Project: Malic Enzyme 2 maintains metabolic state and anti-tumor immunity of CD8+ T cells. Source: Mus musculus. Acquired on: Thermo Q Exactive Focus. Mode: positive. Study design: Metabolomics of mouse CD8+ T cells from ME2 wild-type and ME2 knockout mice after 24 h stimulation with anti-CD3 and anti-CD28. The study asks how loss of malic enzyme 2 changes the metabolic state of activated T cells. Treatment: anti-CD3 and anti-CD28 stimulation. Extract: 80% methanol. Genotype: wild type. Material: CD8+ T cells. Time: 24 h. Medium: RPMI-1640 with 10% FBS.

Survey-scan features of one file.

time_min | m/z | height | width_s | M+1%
25.02 | 346.946 | 1.6e5 | 7 | -
25.02 | 158.154 | 1.2e5 | 184 | -
25.02 | 76.039 | 1.1e5 | 8 | -
25.02 | 107.049 | 1.1e5 | 225 | -
25.02 | 249.185 | 1.1e5 | 90 | -
25.03 | 208.991 | 7.8e5 | 23 | -
25.03 | 196.954 | 7.3e5 | 15 | -
25.03 | 74.060 | 7.0e5 | 248 | -
25.03 | 217.107 | 5.0e5 | 53 | -
25.03 | 91.054 | 4.6e5 | 259 | -
25.03 | 123.055 | 4.1e5 | 279 | -
25.03 | 318.938 | 4.0e5 | 13 | -
25.03 | 120.081 | 3.3e5 | 5 | -
25.03 | 136.112 | 2.1e5 | 273 | -
25.03 | 72.044 | 2.0e5 | 301 | -
25.03 | 463.146 | 1.8e5 | 259 | -
25.03 | 88.022 | 1.7e5 | 274 | -
25.03 | 136.076 | 1.3e5 | 26 | -
25.03 | 240.961 | 1.3e5 | 10 | -
25.03 | 171.138 | 1.3e5 | 171 | -
25.03 | 87.055 | 1.3e5 | 17 | -
25.03 | 187.144 | 1.1e5 | 6 | -
25.05 | 120.011 | 1.0e6 | 12 | -
25.05 | 96.995 | 6.5e5 | 8 | -
25.05 | 102.091 | 6.1e5 | 288 | -
25.05 | 86.096 | 5.3e5 | 10 | -
25.05 | 166.086 | 4.9e5 | 5 | -
25.05 | 274.051 | 4.9e5 | 5 | -
25.05 | 199.009 | 3.2e5 | 35 | -
25.05 | 78.985 | 2.3e5 | 9 | -
25.05 | 84.044 | 2.2e5 | 230 | -
25.05 | 195.977 | 2.1e5 | 10 | -
25.05 | 396.916 | 1.9e5 | 13 | -
25.05 | 283.008 | 1.5e5 | 15 | -
25.05 | 131.070 | 1.4e5 | 242 | -
25.05 | 73.028 | 1.3e5 | 234 | -
25.05 | 141.091 | 1.3e5 | 257 | -
25.05 | 175.096 | 1.2e5 | 32 | -
25.06 | 98.071 | 1.9e6 | 7 | -
25.06 | 132.102 | 7.5e5 | 7 | -
25.06 | 73.076 | 5.1e5 | 5 | -
25.06 | 313.983 | 4.6e5 | 8 | -
25.06 | 121.031 | 4.0e5 | 15 | -
25.06 | 101.071 | 3.3e5 | 8 | -
25.06 | 72.068 | 3.1e5 | 6 | -
25.06 | 100.063 | 3.0e5 | 5 | -
25.06 | 168.998 | 3.0e5 | 7 | -
25.06 | 90.055 | 1.8e5 | 9 | -
25.06 | 103.086 | 1.8e5 | 11 | -
25.06 | 269.976 | 1.8e5 | 7 | -
25.06 | 178.950 | 1.7e5 | 8 | -
25.06 | 159.981 | 1.7e5 | 6 | -
25.06 | 273.925 | 1.6e5 | 5 | -
25.06 | 112.087 | 1.5e5 | 7 | -
25.06 | 552.870 | 1.4e5 | 5 | -
25.06 | 179.092 | 1.3e5 | 23 | -
25.06 | 225.005 | 1.3e5 | 5 | -
25.06 | 192.014 | 1.3e5 | 10 | -
25.06 | 223.063 | 1.3e5 | 243 | -
25.06 | 312.987 | 1.2e5 | 7 | -
25.08 | 101.060 | 2.8e5 | 257 | -
25.08 | 391.960 | 1.4e5 | 5 | -
25.08 | 302.982 | 1.4e5 | 13 | -
25.08 | 278.946 | 1.3e5 | 7 | -
25.08 | 138.058 | 1.3e5 | 7 | -
25.09 | 274.932 | 1.4e6 | 13 | -
25.09 | 174.972 | 5.2e5 | 23 | -
25.09 | 352.909 | 2.9e5 | 14 | -
25.09 | 970.900 | 2.6e5 | 9 | -
25.09 | 191.073 | 2.3e5 | 15 | -
25.09 | 159.113 | 1.4e5 | 261 | -
25.09 | 116.107 | 1.3e5 | 260 | -
25.09 | 276.928 | 1.3e5 | 10 | -
25.11 | 189.058 | 3.5e5 | 16 | -
25.11 | 275.931 | 1.9e5 | 14 | -
25.11 | 895.982 | 1.4e5 | 7 | -
25.13 | 165.021 | 2.9e5 | 16 | -
25.13 | 360.985 | 2.8e5 | 48 | -
25.13 | 970.983 | 2.1e5 | 9 | -
25.13 | 241.029 | 1.2e5 | 4 | -
25.14 | 219.047 | 1.7e6 | 14 | 12
25.14 | 172.097 | 1.4e5 | 67 | -
25.14 | 832.415 | 1.3e5 | 5 | -
25.14 | 167.037 | 1.3e5 | 10 | -
25.16 | 114.091 | 1.8e6 | 99 | 7
25.16 | 236.074 | 6.4e5 | 14 | -
25.16 | 342.975 | 2.7e5 | 18 | -
25.16 | 107.070 | 2.6e5 | 324 | -
25.16 | 85.051 | 1.9e5 | 67 | -
25.16 | 501.199 | 1.5e5 | 33 | -
25.17 | 89.060 | 2.9e5 | 497 | -
25.19 | 274.274 | 1.3e6 | 13 | 18
25.19 | 228.232 | 2.7e5 | 267 | -
25.20 | 240.232 | 6.1e5 | 28 | -
25.20 | 288.289 | 2.0e5 | 16 | -
25.20 | 185.081 | 1.4e5 | 8 | -
25.20 | 149.060 | 1.3e5 | 15 | -
25.22 | 318.300 | 2.7e5 | 21 | -
25.22 | 820.811 | 2.2e5 | 8 | -
25.23 | 301.285 | 1.7e6 | 29 | 17
25.23 | 205.086 | 1.1e6 | 400 | 12
25.23 | 368.259 | 5.4e5 | 38 | -
25.23 | 256.263 | 4.9e5 | 12 | -
25.23 | 280.263 | 4.6e5 | 39 | -
25.23 | 357.347 | 2.2e5 | 26 | -
25.25 | 280.162 | 5.8e5 | 383 | -
25.25 | 304.230 | 5.0e5 | 16 | -
25.25 | 328.266 | 3.7e5 | 14 | -
25.25 | 246.242 | 3.1e5 | 12 | -
25.25 | 898.057 | 2.1e5 | 27 | -
25.25 | 95.085 | 1.7e5 | 293 | -
25.26 | 336.326 | 4.2e5 | 38 | -
25.26 | 970.816 | 4.0e5 | 13 | -
25.26 | 284.294 | 3.8e5 | 8 | -
25.26 | 970.648 | 3.6e5 | 10 | 102
25.26 | 972.397 | 3.3e5 | 12 | 151
25.26 | 310.310 | 3.2e5 | 7 | -
25.26 | 971.150 | 3.1e5 | 11 | -
25.26 | 896.216 | 2.7e5 | 13 | -
25.26 | 972.481 | 2.5e5 | 15 | 124
25.26 | 198.185 | 2.3e5 | 24 | -
25.26 | 970.564 | 2.3e5 | 5 | 205
25.26 | 899.674 | 2.1e5 | 9 | -
25.26 | 330.336 | 1.9e5 | 11 | -
25.28 | 228.196 | 1.3e6 | 36 | 14
25.28 | 346.277 | 6.0e5 | 35 | -
25.28 | 226.180 | 4.9e5 | 14 | -
25.28 | 970.734 | 4.4e5 | 7 | 92
25.28 | 896.138 | 4.1e5 | 6 | -
25.28 | 321.315 | 3.4e5 | 9 | -
25.28 | 972.648 | 3.4e5 | 9 | 101
25.28 | 972.565 | 3.2e5 | 12 | 102
25.28 | 675.676 | 2.8e5 | 5 | -
25.28 | 896.369 | 2.8e5 | 10 | -
25.28 | 990.930 | 2.7e5 | 9 | -
25.28 | 381.297 | 2.6e5 | 9 | -
25.28 | 974.480 | 2.6e5 | 16 | -
25.28 | 383.399 | 1.8e5 | 5 | -
25.28 | 165.051 | 1.7e5 | 33 | -
25.28 | 155.107 | 1.5e5 | 263 | -
25.29 | 391.284 | 1.2e6 | 10 | 31
25.29 | 209.153 | 3.0e5 | 25 | -
25.29 | 244.190 | 2.8e5 | 12 | -
25.29 | 896.293 | 2.2e5 | 9 | -
25.29 | 262.237 | 1.8e5 | 18 | -
25.29 | 376.297 | 1.6e5 | 8 | -
25.31 | 413.266 | 5.2e5 | 10 | -
25.32 | 419.315 | 2.3e5 | 14 | -
25.34 | 358.368 | 5.4e5 | 17 | -
25.34 | 340.357 | 1.5e5 | 6 | -
25.34 | 441.297 | 1.4e5 | 5 | -
25.34 | 847.292 | 1.3e5 | 7 | -
25.35 | 80.049 | 1.3e6 | 187 | -
25.35 | 161.071 | 8.4e5 | 37 | -
25.35 | 125.107 | 2.4e5 | 47 | -
25.35 | 366.373 | 2.1e5 | 13 | -
25.35 | 175.086 | 2.0e5 | 34 | -
25.35 | 91.054 | 1.2e5 | 17 | -
25.37 | 156.138 | 4.9e5 | 38 | -
25.37 | 136.112 | 1.1e5 | 15 | -
25.38 | 313.235 | 1.3e5 | 14 | -
25.40 | 218.211 | 4.5e5 | 11 | -
25.40 | 122.096 | 1.7e5 | 20 | -
25.40 | 211.169 | 1.4e5 | 12 | -
25.40 | 359.371 | 1.3e5 | 13 | -
25.40 | 172.097 | 1.2e5 | 10 | -
25.42 | 290.269 | 3.9e5 | 42 | -
25.42 | 210.160 | 1.7e5 | 14 | -
25.42 | 302.144 | 1.4e5 | 35 | -
25.42 | 364.342 | 1.1e5 | 25 | -
25.43 | 169.076 | 6.9e5 | 10 | -
25.43 | 167.154 | 2.3e5 | 9 | -
25.43 | 908.908 | 1.8e5 | 9 | -
25.43 | 350.290 | 1.7e5 | 29 | -
25.45 | 266.105 | 1.4e5 | 15 | -
25.48 | 276.196 | 2.1e5 | 37 | -
25.49 | 316.188 | 2.2e5 | 37 | -
25.49 | 289.274 | 1.1e5 | 26 | -
25.49 | 286.220 | 1.1e5 | 23 | -
25.49 | 265.116 | 1.1e5 | 5 | -
25.51 | 109.101 | 1.6e5 | 296 | -
25.52 | 255.232 | 1.3e5 | 30 | -
25.54 | 179.118 | 2.8e5 | 38 | -
25.54 | 98.984 | 2.6e5 | 27 | -
25.54 | 321.240 | 2.4e5 | 16 | -
25.54 | 153.139 | 2.2e5 | 9 | -
25.54 | 142.123 | 1.9e5 | 40 | -
25.54 | 299.258 | 1.1e5 | 8 | -
25.55 | 336.311 | 6.2e5 | 38 | -
25.55 | 227.200 | 5.4e5 | 38 | -
25.55 | 341.266 | 2.6e5 | 39 | -
25.55 | 275.258 | 2.4e5 | 38 | -
25.57 | 363.310 | 3.3e5 | 29 | -
25.57 | 971.824 | 1.9e5 | 9 | -
25.57 | 379.305 | 1.2e5 | 19 | -
25.57 | 282.048 | 1.1e5 | 9 | -
25.58 | 972.482 | 2.2e5 | 15 | -
25.58 | 292.284 | 1.3e5 | 20 | -
25.60 | 896.139 | 2.1e5 | 8 | -
25.60 | 710.186 | 1.1e5 | 9 | -
25.61 | 986.630 | 2.1e5 | 6 | -
25.61 | 349.295 | 1.1e5 | 15 | -
25.63 | 468.389 | 3.1e5 | 16 | -
25.63 | 217.107 | 3.0e5 | 7 | -
25.63 | 371.162 | 2.4e5 | 7 | -
25.63 | 972.731 | 2.4e5 | 8 | -
25.63 | 139.123 | 2.3e5 | 23 | -
25.63 | 475.297 | 2.2e5 | 13 | -
25.63 | 971.149 | 2.1e5 | 7 | -
25.63 | 896.445 | 2.1e5 | 4 | -
25.63 | 512.416 | 2.0e5 | 17 | -
25.63 | 98.071 | 2.0e5 | 18 | -
25.63 | 904.329 | 1.8e5 | 6 | -
25.63 | 970.565 | 1.7e5 | 16 | -
25.63 | 556.442 | 1.5e5 | 16 | -
25.63 | 492.324 | 1.4e5 | 8 | -
25.63 | 548.346 | 1.3e5 | 7 | -
25.64 | 380.337 | 3.9e5 | 36 | -
25.64 | 424.363 | 2.9e5 | 17 | -
25.64 | 350.326 | 2.4e5 | 39 | -
25.64 | 504.320 | 2.4e5 | 10 | -
25.64 | 989.449 | 2.1e5 | 6 | -
25.64 | 972.565 | 2.1e5 | 9 | -
25.64 | 460.294 | 1.6e5 | 10 | -
25.64 | 898.061 | 1.6e5 | 9 | -
25.64 | 451.363 | 1.4e5 | 14 | -
25.64 | 906.997 | 1.3e5 | 10 | -
25.64 | 202.180 | 1.1e5 | 30 | -
25.66 | 283.071 | 5.0e5 | 38 | -
25.66 | 305.053 | 4.2e5 | 40 | -
25.66 | 335.279 | 4.1e5 | 38 | -
25.66 | 897.906 | 1.9e5 | 17 | -
25.66 | 989.634 | 1.8e5 | 7 | -
25.66 | 337.314 | 1.2e5 | 27 | -
25.67 | 291.253 | 3.6e5 | 38 | -
25.67 | 896.292 | 2.1e5 | 11 | -
25.67 | 904.496 | 2.0e5 | 9 | -
25.67 | 366.321 | 1.2e5 | 26 | -
25.69 | 319.284 | 7.4e5 | 39 | 23
25.69 | 352.306 | 4.1e5 | 36 | 20
25.69 | 330.319 | 4.0e5 | 42 | -
25.69 | 307.045 | 2.6e5 | 23 | -
25.69 | 305.269 | 1.9e5 | 28 | -
25.69 | 121.031 | 1.5e5 | 21 | -
25.69 | 564.359 | 1.4e5 | 9 | -
25.69 | 971.908 | 1.3e5 | 13 | -
25.71 | 320.256 | 1.8e5 | 30 | -
25.71 | 432.280 | 1.5e5 | 12 | -
25.71 | 608.385 | 1.3e5 | 8 | -
25.71 | 297.240 | 1.2e5 | 10 | -
25.71 | 264.998 | 1.2e5 | 8 | -
25.71 | 355.282 | 1.1e5 | 22 | -
25.71 | 394.316 | 1.1e5 | 19 | -
25.72 | 268.263 | 5.2e5 | 42 | 16
25.72 | 520.333 | 1.9e5 | 8 | -
25.72 | 311.219 | 1.3e5 | 25 | -
25.72 | 388.254 | 1.3e5 | 8 | -
25.72 | 369.263 | 1.3e5 | 7 | -
25.74 | 329.316 | 1.9e6 | 42 | -
25.74 | 333.300 | 2.1e5 | 38 | -
25.74 | 308.279 | 1.9e5 | 32 | -
25.74 | 376.318 | 1.7e5 | 37 | -
25.74 | 355.245 | 1.7e5 | 31 | -
25.74 | 322.295 | 1.6e5 | 30 | -
25.74 | 394.353 | 1.4e5 | 28 | -
25.75 | 268.104 | 2.2e5 | 49 | -
25.75 | 476.307 | 1.6e5 | 9 | -
25.75 | 181.170 | 1.1e5 | 9 | -
25.77 | 381.297 | 1.1e5 | 10 | -
25.78 | 244.263 | 1.7e5 | 7 | -
25.83 | 219.174 | 3.1e5 | 8 | 20
25.84 | 223.098 | 1.1e5 | 10 | -
25.89 | 209.082 | 1.9e5 | 8 | -
